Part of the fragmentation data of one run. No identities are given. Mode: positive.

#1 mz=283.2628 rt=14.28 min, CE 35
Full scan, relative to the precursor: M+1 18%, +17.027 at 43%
peaks = [(95.0505, 21), (97.0712, 4), (109.0493, 18), (121.0815, 9), (123.1283, 8), (133.0821, 5), (137.1508, 5), (151.0875, 7), (155.0056, 5), (163.2030, 9), (165.0889, 7), (169.1454, 5), (177.2165, 10), (191.1464, 6), (241.0997, 4), (247.2220, 48), (265.2697, 100), (267.0064, 11)]

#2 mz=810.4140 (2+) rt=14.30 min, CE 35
peaks = [(666.0251, 10), (680.0366, 44), (681.0450, 9), (722.6601, 16), (727.6547, 4), (736.5652, 100), (737.6133, 17), (788.0568, 14), (793.1727, 6), (793.9274, 4), (801.7575, 13), (1065.4221, 8), (1066.4543, 5), (1164.4829, 18), (1165.5035, 11), (1221.5540, 8), (1222.5797, 5)]

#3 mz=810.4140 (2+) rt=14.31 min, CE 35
peaks = [(666.0910, 11), (680.0235, 43), (681.0767, 10), (722.6071, 12), (723.5214, 5), (736.5964, 100), (737.6483, 18), (787.8328, 9), (788.5405, 7), (793.2076, 5), (801.7918, 31), (802.5047, 6), (1065.3870, 7), (1066.4663, 5), (1164.4524, 18), (1165.5254, 13), (1221.4833, 8), (1222.5139, 6)]

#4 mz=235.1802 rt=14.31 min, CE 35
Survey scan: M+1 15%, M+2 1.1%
peaks = [(86.0723, 100), (87.1023, 7), (151.0878, 4), (166.1004, 26)]

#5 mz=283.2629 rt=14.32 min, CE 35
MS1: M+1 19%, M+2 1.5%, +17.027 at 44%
peaks = [(93.1181, 5), (95.1076, 25), (97.0864, 6), (107.0137, 6), (109.1410, 20), (111.0423, 4), (121.0972, 11), (133.1298, 5), (135.0786, 22), (137.1434, 5), (149.1523, 16), (151.1469, 8), (163.1706, 9), (165.1402, 7), (247.2123, 51), (265.1362, 100), (267.0795, 10)]

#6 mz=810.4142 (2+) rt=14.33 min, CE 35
peaks = [(665.9854, 13), (680.0536, 54), (681.0413, 12), (722.6247, 16), (723.5969, 5), (736.5938, 100), (737.5837, 20), (787.9335, 12), (788.6876, 5), (793.1485, 6), (802.0918, 11), (1065.4824, 9), (1066.3677, 5), (1164.4479, 18), (1165.5068, 13), (1166.5183, 4), (1221.5157, 6), (1222.4968, 6)]

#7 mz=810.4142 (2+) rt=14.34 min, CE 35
peaks = [(666.1032, 13), (680.1218, 50), (681.0865, 8), (722.6486, 12), (736.5870, 100), (737.5967, 18), (788.1346, 13), (793.2769, 4), (801.7845, 27), (802.5614, 8), (1065.4988, 7), (1066.4814, 5), (1164.4600, 17), (1165.4297, 12), (1166.5404, 4), (1221.4861, 8), (1222.4226, 5)]

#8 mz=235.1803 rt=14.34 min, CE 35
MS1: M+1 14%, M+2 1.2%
peaks = [(86.0518, 100), (87.0505, 8), (166.0406, 25)]

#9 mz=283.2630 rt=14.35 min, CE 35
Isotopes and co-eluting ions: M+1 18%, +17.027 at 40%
peaks = [(93.0710, 5), (95.1303, 22), (97.1216, 6), (107.0622, 5), (109.0813, 19), (123.1277, 7), (133.1562, 5), (135.1607, 21), (137.1757, 5), (149.1456, 17), (151.1296, 8), (163.2139, 9), (165.1379, 7), (177.1089, 11), (247.2325, 55), (265.1958, 100), (267.0148, 12)]

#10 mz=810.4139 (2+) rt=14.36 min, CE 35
peaks = [(666.0771, 21), (680.0715, 80), (681.0880, 21), (722.5775, 18), (723.5008, 10), (736.3458, 100), (737.0902, 92), (737.9973, 9), (787.7717, 13), (788.5297, 15), (793.1015, 10), (801.7716, 20), (1065.4600, 11), (1066.4844, 9), (1164.5156, 31), (1165.4843, 19), (1221.5037, 13), (1222.5413, 9)]

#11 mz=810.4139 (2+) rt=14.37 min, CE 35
peaks = [(666.0452, 12), (680.0400, 46), (680.9797, 12), (722.8504, 14), (736.5887, 100), (737.5320, 22), (788.0690, 15), (789.1014, 5), (793.1447, 4), (794.0469, 4), (801.3615, 4), (801.9901, 30), (1065.4125, 8), (1164.4874, 15), (1165.5336, 13), (1166.6206, 5), (1221.5090, 7), (1222.5917, 6)]

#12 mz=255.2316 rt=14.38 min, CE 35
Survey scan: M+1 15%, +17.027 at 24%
peaks = [(81.0142, 15), (95.0529, 15), (109.1444, 15), (111.1136, 4), (113.0115, 4), (121.0682, 16), (127.0606, 5), (135.0988, 24), (137.1239, 11), (141.1302, 8), (149.1940, 17), (163.0898, 10), (177.1997, 4), (213.0488, 4), (219.2545, 46), (237.1843, 100)]

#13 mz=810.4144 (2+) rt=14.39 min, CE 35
peaks = [(666.1233, 14), (679.7913, 24), (680.4833, 26), (722.6401, 12), (736.5403, 100), (737.5299, 20), (788.0223, 16), (788.9379, 4), (793.1577, 5), (801.7592, 14), (994.3942, 4), (1065.4304, 7), (1066.4943, 5), (1164.4653, 19), (1165.4888, 11), (1221.4912, 7), (1222.5024, 5)]

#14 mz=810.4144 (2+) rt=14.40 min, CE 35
peaks = [(666.0965, 13), (667.0683, 4), (680.0484, 46), (681.0782, 10), (722.5991, 11), (736.5881, 100), (737.5828, 21), (788.0873, 16), (789.0244, 5), (794.0914, 4), (801.5392, 11), (802.1462, 24), (994.4125, 4), (1065.4619, 7), (1164.4170, 20), (1165.4927, 11), (1221.5101, 8), (1222.5659, 5)]

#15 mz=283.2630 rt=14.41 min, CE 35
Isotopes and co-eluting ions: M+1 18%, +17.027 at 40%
peaks = [(97.1361, 7), (107.1135, 5), (109.1078, 20), (121.0585, 12), (133.1046, 6), (135.1396, 24), (137.1211, 5), (149.0973, 17), (151.1678, 6), (155.0020, 4), (163.1969, 10), (177.1760, 11), (191.2431, 6), (247.2379, 48), (265.1531, 100), (266.9163, 13)]

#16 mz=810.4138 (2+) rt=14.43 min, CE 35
peaks = [(665.7888, 11), (666.5950, 14), (680.0820, 78), (681.1599, 16), (722.5795, 21), (723.3457, 7), (736.3997, 100), (737.0586, 80), (738.0561, 8), (788.1291, 22), (793.1683, 7), (801.4316, 9), (802.1161, 19), (1065.4244, 12), (1164.4188, 27), (1165.5399, 20), (1221.5472, 11), (1222.4731, 8)]

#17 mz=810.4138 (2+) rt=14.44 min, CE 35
peaks = [(665.7677, 6), (666.5609, 5), (680.0389, 44), (681.0272, 10), (722.6523, 12), (736.5867, 100), (737.5499, 19), (788.1678, 18), (801.4431, 4), (802.0547, 27), (1065.4080, 8), (1066.4602, 5), (1164.4487, 17), (1165.5259, 14), (1166.5322, 4), (1221.4473, 6), (1222.4869, 6)]

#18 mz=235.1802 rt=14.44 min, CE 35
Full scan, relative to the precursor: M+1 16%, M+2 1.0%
peaks = [(86.0268, 100), (166.0732, 25)]

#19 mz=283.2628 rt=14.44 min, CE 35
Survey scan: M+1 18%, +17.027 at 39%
peaks = [(95.0580, 23), (97.0970, 6), (109.1389, 16), (121.1274, 11), (123.1069, 9), (133.0447, 6), (135.0001, 24), (149.1962, 18), (151.1017, 7), (163.1500, 11), (165.1930, 5), (169.0773, 5), (177.1873, 9), (247.2946, 54), (265.1532, 100), (267.0011, 15)]

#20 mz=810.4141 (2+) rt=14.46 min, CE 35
peaks = [(665.8213, 10), (666.4871, 13), (679.7967, 51), (680.3988, 35), (681.0733, 14), (722.6036, 18), (736.3954, 100), (737.0531, 81), (738.0505, 7), (787.8481, 14), (788.5977, 14), (793.4854, 13), (801.7779, 23), (1065.4733, 13), (1164.4980, 30), (1165.5551, 18), (1221.5448, 13), (1222.5376, 7)]

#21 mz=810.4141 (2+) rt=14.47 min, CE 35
peaks = [(665.8230, 7), (666.7000, 8), (680.0379, 45), (681.0749, 12), (722.3483, 7), (723.1635, 8), (736.6051, 100), (737.6443, 20), (787.8060, 8), (788.5974, 11), (793.6081, 5), (801.9291, 30), (1065.4655, 8), (1066.4857, 4), (1164.4618, 18), (1165.5229, 12), (1221.4584, 7), (1222.5074, 5)]

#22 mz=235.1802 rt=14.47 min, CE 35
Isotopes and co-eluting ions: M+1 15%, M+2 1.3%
peaks = [(86.0661, 100), (87.1248, 6), (166.1225, 30)]

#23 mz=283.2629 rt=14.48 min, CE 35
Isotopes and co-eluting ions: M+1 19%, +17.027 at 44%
peaks = [(95.0245, 21), (97.1130, 6), (107.1384, 6), (109.1389, 17), (121.0800, 11), (123.0804, 7), (135.0157, 22), (137.1721, 6), (149.1095, 16), (151.1165, 8), (163.1040, 10), (165.1251, 5), (169.1858, 5), (177.1680, 7), (191.1209, 5), (247.2258, 46), (265.2123, 100), (266.9540, 12)]

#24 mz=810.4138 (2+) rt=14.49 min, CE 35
peaks = [(666.1147, 19), (679.8718, 52), (680.5491, 45), (722.3350, 9), (723.0301, 14), (736.3453, 100), (737.0690, 91), (787.8337, 14), (788.5669, 15), (793.2426, 9), (794.0112, 7), (801.7311, 23), (1065.4147, 12), (1066.5178, 7), (1164.5070, 33), (1165.4921, 19), (1221.6768, 10), (1222.5618, 7)]

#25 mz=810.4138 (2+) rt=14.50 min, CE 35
peaks = [(665.8779, 7), (666.6068, 8), (680.0407, 50), (681.0144, 11), (722.6395, 12), (736.5967, 100), (737.6094, 23), (787.8931, 9), (788.6806, 11), (793.1262, 5), (801.4789, 7), (802.1776, 24), (994.3494, 5), (1065.3784, 8), (1164.4615, 19), (1165.4559, 11), (1221.4995, 7), (1222.5341, 5)]

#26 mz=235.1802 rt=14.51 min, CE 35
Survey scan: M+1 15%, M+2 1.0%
peaks = [(86.0734, 100), (87.0534, 6), (151.0440, 5), (166.0806, 26)]

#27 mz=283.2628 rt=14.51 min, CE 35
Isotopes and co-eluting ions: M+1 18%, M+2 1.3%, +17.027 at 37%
peaks = [(93.1051, 5), (97.0276, 6), (107.0407, 6), (109.1363, 17), (121.1094, 9), (123.1253, 9), (133.1686, 6), (135.1696, 27), (151.1894, 6), (155.0925, 4), (163.1991, 11), (165.1202, 6), (169.1132, 5), (177.1253, 11), (191.2269, 5), (241.1350, 4), (265.1708, 100), (266.9976, 18)]

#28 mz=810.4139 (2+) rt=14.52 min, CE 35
peaks = [(665.8685, 8), (666.7142, 9), (679.8644, 31), (680.6197, 27), (722.6796, 12), (736.5981, 100), (737.5267, 20), (788.0518, 12), (793.1346, 4), (801.4869, 7), (802.1907, 8), (1065.4264, 8), (1066.4731, 4), (1164.4342, 16), (1165.4821, 10), (1221.4941, 9), (1222.5405, 5)]

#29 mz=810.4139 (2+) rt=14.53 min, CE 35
peaks = [(666.0496, 19), (680.0577, 77), (681.0241, 19), (722.3531, 11), (723.0366, 16), (736.4268, 99), (737.1443, 100), (788.0278, 24), (788.9858, 8), (801.7937, 39), (802.5193, 10), (1065.4515, 14), (1066.3864, 8), (1164.4900, 30), (1165.5176, 18), (1166.5614, 8), (1221.5203, 12), (1222.5688, 9)]

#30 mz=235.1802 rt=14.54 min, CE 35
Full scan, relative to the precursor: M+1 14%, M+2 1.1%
peaks = [(86.0255, 100), (166.1097, 24)]

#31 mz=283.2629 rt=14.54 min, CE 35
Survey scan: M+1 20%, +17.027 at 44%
peaks = [(93.1077, 5), (107.0934, 5), (121.1385, 14), (133.0635, 6), (135.1076, 23), (137.1487, 7), (151.1391, 7), (165.1899, 7), (169.1054, 5), (177.1201, 12), (191.1943, 5), (247.2266, 50), (265.1429, 100), (267.0510, 11)]

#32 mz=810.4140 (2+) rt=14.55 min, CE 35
peaks = [(666.2618, 27), (680.0740, 84), (680.9018, 11), (722.6637, 22), (727.7058, 6), (736.3591, 100), (737.1306, 92), (788.1642, 22), (793.1196, 12), (794.0884, 8), (801.8199, 27), (994.4290, 7), (1065.4045, 15), (1066.4818, 7), (1164.4684, 28), (1165.5234, 20), (1221.4937, 15), (1222.6265, 8)]

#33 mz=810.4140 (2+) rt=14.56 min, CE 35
peaks = [(665.8261, 10), (666.6102, 15), (679.8471, 45), (680.5211, 52), (722.6772, 21), (736.3560, 98), (737.2165, 100), (787.8436, 15), (788.5821, 16), (793.8702, 8), (801.7516, 43), (802.5056, 15), (1065.4204, 13), (1066.4415, 8), (1164.4323, 27), (1165.5233, 18), (1221.4611, 12), (1222.6376, 10)]

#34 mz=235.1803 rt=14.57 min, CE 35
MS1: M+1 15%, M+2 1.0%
peaks = [(86.0589, 100), (87.0709, 5), (166.0734, 22)]

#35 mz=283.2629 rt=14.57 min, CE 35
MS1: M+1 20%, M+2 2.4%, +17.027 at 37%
peaks = [(93.0299, 4), (95.0732, 24), (97.0673, 6), (109.1374, 18), (111.1366, 5), (133.1170, 6), (149.1572, 17), (151.1957, 7), (165.0862, 6), (169.1271, 5), (177.1387, 11), (241.1612, 5), (247.2919, 45), (265.2100, 100), (267.0486, 11)]

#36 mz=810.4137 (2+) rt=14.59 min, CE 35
peaks = [(665.8658, 12), (666.5363, 11), (680.0698, 86), (681.0652, 18), (722.4348, 10), (723.0686, 13), (736.2986, 92), (737.0185, 100), (737.9453, 9), (787.8669, 15), (788.6146, 15), (793.1639, 11), (801.7784, 26), (1065.4487, 14), (1164.4868, 36), (1165.4784, 23), (1221.5466, 13), (1222.6017, 11)]

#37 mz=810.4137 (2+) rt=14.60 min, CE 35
peaks = [(666.0467, 17), (679.8071, 46), (680.5386, 48), (722.7031, 23), (736.3754, 92), (737.0412, 100), (737.9946, 10), (787.8489, 12), (788.5078, 18), (793.1378, 7), (801.7259, 46), (802.5435, 11), (1065.4291, 12), (1066.5081, 8), (1164.4697, 26), (1165.4775, 23), (1166.4775, 8), (1221.5181, 13)]

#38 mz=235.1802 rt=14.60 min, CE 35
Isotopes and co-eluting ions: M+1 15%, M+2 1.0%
peaks = [(86.0555, 100), (87.0796, 5), (166.0445, 23)]

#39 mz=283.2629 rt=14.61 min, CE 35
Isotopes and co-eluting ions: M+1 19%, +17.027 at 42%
peaks = [(93.1113, 4), (95.0634, 23), (97.1035, 6), (109.0741, 18), (121.1522, 10), (123.0595, 9), (133.0812, 8), (135.1095, 21), (137.1632, 5), (149.1558, 18), (151.1438, 8), (163.1997, 9), (169.0840, 5), (177.0819, 12), (191.1635, 6), (247.2180, 47), (265.1834, 100), (267.0886, 12)]

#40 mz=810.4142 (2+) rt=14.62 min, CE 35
peaks = [(666.0486, 18), (680.0593, 76), (681.0430, 17), (722.4304, 16), (723.0976, 8), (736.3915, 100), (737.0327, 77), (737.9506, 9), (787.8286, 16), (788.5315, 18), (793.0916, 8), (801.7393, 23), (994.5190, 8), (1065.4685, 13), (1066.5028, 7), (1164.4746, 30), (1165.5029, 18), (1221.4751, 12)]

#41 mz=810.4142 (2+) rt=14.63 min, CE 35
peaks = [(666.0834, 15), (666.9987, 4), (679.7504, 26), (680.5262, 31), (722.6094, 14), (736.5674, 100), (737.5988, 29), (787.8115, 12), (788.5381, 10), (793.5910, 7), (801.7615, 30), (802.5428, 7), (1065.4316, 8), (1066.4570, 4), (1164.4778, 21), (1165.5476, 14), (1221.4509, 7), (1222.4775, 4)]

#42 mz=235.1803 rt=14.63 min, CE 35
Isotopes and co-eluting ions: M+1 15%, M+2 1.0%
peaks = [(86.0339, 100), (166.0600, 25)]

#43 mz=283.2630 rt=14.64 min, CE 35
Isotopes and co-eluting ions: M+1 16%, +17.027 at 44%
peaks = [(95.0854, 25), (107.1468, 6), (109.1487, 15), (121.0827, 13), (123.1487, 9), (133.1562, 6), (135.1465, 24), (137.1805, 6), (149.1937, 15), (151.1260, 7), (163.1589, 9), (165.1803, 7), (169.1003, 7), (177.0691, 11), (191.2198, 6), (247.2834, 51), (265.1706, 100), (267.0305, 14)]

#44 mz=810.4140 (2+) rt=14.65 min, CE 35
peaks = [(666.0422, 20), (680.0617, 87), (681.0480, 15), (722.6305, 21), (736.3641, 100), (737.0279, 88), (737.9711, 10), (787.9937, 23), (788.9748, 7), (793.1664, 9), (801.8007, 24), (802.5548, 6), (994.3585, 7), (1065.4788, 12), (1164.4333, 28), (1165.5164, 21), (1221.4098, 15), (1222.5330, 10)]

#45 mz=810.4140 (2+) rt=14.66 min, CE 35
peaks = [(666.0040, 10), (680.0541, 46), (681.1467, 11), (722.6776, 11), (723.5510, 4), (736.6328, 100), (737.5482, 18), (788.1083, 18), (789.1804, 5), (793.1556, 4), (801.8318, 28), (802.6433, 9), (994.4370, 5), (1065.3529, 7), (1164.4452, 21), (1165.5626, 10), (1221.4861, 6), (1222.5223, 5)]

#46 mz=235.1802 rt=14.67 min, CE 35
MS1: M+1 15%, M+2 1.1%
peaks = [(86.0757, 100), (166.0643, 24)]

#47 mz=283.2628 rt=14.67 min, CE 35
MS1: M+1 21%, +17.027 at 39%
peaks = [(95.0606, 22), (97.0530, 7), (107.1303, 5), (109.0743, 17), (110.9626, 5), (121.1108, 13), (123.1403, 8), (133.1665, 8), (135.1083, 24), (137.1133, 6), (151.1631, 7), (163.1869, 10), (165.2035, 6), (169.0500, 8), (177.1702, 13), (247.2636, 50), (265.1592, 100), (266.9742, 12)]

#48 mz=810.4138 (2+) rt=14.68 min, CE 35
peaks = [(665.8419, 8), (666.5864, 7), (679.8608, 29), (680.6954, 30), (722.3501, 7), (723.0955, 8), (736.5742, 100), (737.5733, 16), (787.8204, 7), (788.5285, 10), (793.2519, 5), (801.7815, 12), (1065.3752, 9), (1066.3403, 5), (1164.5532, 18), (1165.4504, 12), (1221.4550, 7), (1222.5413, 6)]

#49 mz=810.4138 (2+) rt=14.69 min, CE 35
peaks = [(665.8267, 7), (666.5762, 6), (680.0655, 49), (681.0905, 9), (722.4288, 7), (723.0565, 6), (736.5893, 100), (737.5943, 19), (787.8859, 7), (788.4976, 13), (793.1947, 6), (801.7932, 22), (802.4058, 8), (1065.4491, 9), (1164.4930, 17), (1165.5083, 10), (1221.4819, 6), (1222.5421, 4)]

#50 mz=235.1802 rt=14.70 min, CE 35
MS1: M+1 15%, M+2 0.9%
peaks = [(86.0575, 100), (166.0524, 25)]

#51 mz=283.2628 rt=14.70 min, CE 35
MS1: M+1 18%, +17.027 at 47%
peaks = [(89.0340, 4), (95.0859, 24), (97.0425, 7), (107.0759, 7), (111.0428, 6), (121.1510, 16), (123.1141, 9), (133.1535, 7), (135.1725, 27), (137.1498, 6), (151.1446, 9), (163.1884, 9), (177.1544, 13), (191.1639, 5), (241.1268, 5), (247.2598, 49), (265.1576, 100), (266.9199, 15)]

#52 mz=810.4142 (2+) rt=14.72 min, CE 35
peaks = [(666.1317, 13), (680.0561, 52), (681.0334, 12), (722.6302, 12), (728.0434, 5), (736.6243, 100), (737.5815, 15), (788.0953, 16), (793.1098, 5), (801.7909, 13), (994.3687, 5), (1065.4443, 8), (1066.4138, 4), (1164.4583, 20), (1165.5399, 13), (1221.4679, 8), (1222.4907, 6)]

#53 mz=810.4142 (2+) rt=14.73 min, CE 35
peaks = [(666.1109, 10), (680.0865, 45), (681.0577, 10), (722.6320, 12), (736.5964, 100), (737.5390, 16), (788.1301, 12), (789.0735, 4), (793.2563, 5), (801.7773, 28), (802.5144, 6), (994.4126, 4), (1065.4531, 8), (1066.4366, 5), (1164.4907, 15), (1165.5536, 12), (1221.4700, 7), (1222.5132, 5)]

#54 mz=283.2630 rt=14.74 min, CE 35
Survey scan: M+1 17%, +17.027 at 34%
peaks = [(93.0773, 4), (95.0539, 23), (97.1158, 6), (109.1364, 18), (121.1133, 11), (123.1523, 8), (133.1456, 5), (135.0565, 22), (137.1569, 5), (149.1857, 18), (151.1169, 9), (165.1316, 6), (169.0710, 5), (177.1143, 14), (191.2334, 6), (247.2485, 46), (265.1486, 100), (267.0888, 15)]

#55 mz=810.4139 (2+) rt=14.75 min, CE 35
peaks = [(665.8665, 9), (666.6771, 8), (679.8041, 26), (680.4178, 24), (681.0638, 9), (722.3880, 8), (723.1581, 8), (736.5524, 100), (737.5427, 19), (788.0573, 16), (793.4400, 5), (801.4299, 5), (802.0375, 13), (994.4527, 5), (1065.4716, 8), (1164.4072, 18), (1165.5137, 12), (1221.4940, 9)]

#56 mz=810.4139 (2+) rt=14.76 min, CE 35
peaks = [(665.8629, 8), (666.5984, 7), (679.8709, 26), (680.5721, 33), (722.3943, 7), (723.0968, 7), (736.6176, 100), (737.5810, 24), (788.0863, 15), (793.3571, 5), (801.8242, 26), (802.5462, 7), (1065.4585, 8), (1066.4990, 5), (1164.5408, 18), (1165.5317, 11), (1221.4451, 7), (1222.6252, 7)]

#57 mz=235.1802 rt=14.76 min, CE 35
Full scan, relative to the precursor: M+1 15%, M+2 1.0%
peaks = [(86.0412, 100), (87.0726, 6), (166.0715, 25), (221.0452, 4)]

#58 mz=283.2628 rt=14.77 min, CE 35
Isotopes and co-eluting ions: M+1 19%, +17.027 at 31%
peaks = [(89.0834, 5), (95.1199, 21), (97.0316, 9), (109.0539, 16), (121.0829, 12), (123.0919, 6), (133.1170, 7), (135.1249, 25), (137.1068, 6), (151.1876, 7), (169.0719, 6), (177.1247, 13), (191.1607, 4), (225.0022, 4), (237.1148, 4), (247.1790, 52), (265.1549, 100), (266.9839, 16)]

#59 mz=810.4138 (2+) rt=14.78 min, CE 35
peaks = [(666.0280, 21), (679.8093, 51), (680.4880, 50), (722.4090, 12), (723.0662, 13), (736.3156, 100), (737.0771, 97), (737.9072, 10), (787.8251, 12), (788.5096, 16), (793.4543, 15), (801.3864, 8), (801.9930, 24), (1065.4141, 14), (1066.4026, 8), (1164.4958, 28), (1165.5322, 18), (1221.4500, 13)]

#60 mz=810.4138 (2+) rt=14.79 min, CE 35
peaks = [(666.1846, 22), (679.9007, 52), (680.5234, 43), (722.6688, 23), (736.3614, 92), (737.0624, 100), (738.0819, 10), (788.1691, 22), (793.4067, 8), (801.7972, 41), (802.5880, 12), (1065.4684, 14), (1066.5314, 7), (1164.4486, 31), (1165.4805, 19), (1166.5320, 7), (1221.5872, 13), (1222.6464, 8)]

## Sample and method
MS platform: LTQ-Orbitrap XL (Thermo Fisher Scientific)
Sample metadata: blank injection
Project: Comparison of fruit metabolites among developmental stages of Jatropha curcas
